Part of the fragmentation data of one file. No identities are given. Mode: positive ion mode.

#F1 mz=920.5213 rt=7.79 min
> 920.5213=9999

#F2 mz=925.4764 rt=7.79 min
> 925.4763=9999

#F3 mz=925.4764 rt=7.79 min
> 74.0854=1847
> 83.9885=1466
> 203.0534=2082
> 347.0961=6742
> 357.1252=1673
> 363.0897=3513
> 463.1424=5917
> 542.4524=1839
> 780.8744=1842
> 925.4667=9999

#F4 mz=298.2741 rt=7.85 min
> 298.2741=9999

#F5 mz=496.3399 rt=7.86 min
> 496.3400=9999

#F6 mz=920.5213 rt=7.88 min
> 920.5214=9999

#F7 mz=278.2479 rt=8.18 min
> 278.2479=9999

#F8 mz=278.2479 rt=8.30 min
> 278.2480=9999

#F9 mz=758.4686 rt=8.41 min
> 758.4686=9999

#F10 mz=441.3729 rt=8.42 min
> 441.3730=9999

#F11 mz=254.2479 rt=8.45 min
> 254.2481=9999

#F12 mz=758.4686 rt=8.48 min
> 758.4688=9999

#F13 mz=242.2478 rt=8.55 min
> 242.2478=9999

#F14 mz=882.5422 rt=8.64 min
> 882.5424=9999

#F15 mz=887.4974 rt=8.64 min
> 887.4977=9999

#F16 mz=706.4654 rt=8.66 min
> 706.4655=9999

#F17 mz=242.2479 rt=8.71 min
> 242.2478=9999

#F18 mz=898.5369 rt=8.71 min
> 898.5368=9999

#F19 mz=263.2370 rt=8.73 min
> 263.2370=9999

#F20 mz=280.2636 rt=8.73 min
> 280.2636=9999

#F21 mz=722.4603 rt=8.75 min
> 722.4603=9999

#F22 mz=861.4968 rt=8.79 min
> 861.4968=9999

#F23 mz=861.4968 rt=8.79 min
> 153.1506=6235
> 199.2104=6371
> 434.0430=6469
> 520.5962=8612
> 689.3497=9999
> 734.4827=6445
> 775.4232=8925

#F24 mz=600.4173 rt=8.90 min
> 599.4092=1933
> 600.4172=9999

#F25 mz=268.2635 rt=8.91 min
> 268.2635=9999

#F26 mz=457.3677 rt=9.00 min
> 457.3675=9999

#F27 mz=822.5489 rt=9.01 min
> 822.5490=9999

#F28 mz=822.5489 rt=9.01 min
> 60.0813=370
> 86.0973=1506
> 125.0000=855
> 184.0734=9999
> 247.8250=234
> 492.1302=241
> 505.7463=240
> 556.1630=228
> 773.6165=242
> 814.2855=250

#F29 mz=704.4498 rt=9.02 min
> 704.4501=9999

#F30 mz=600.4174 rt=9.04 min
> 599.4091=1743
> 600.4170=9999
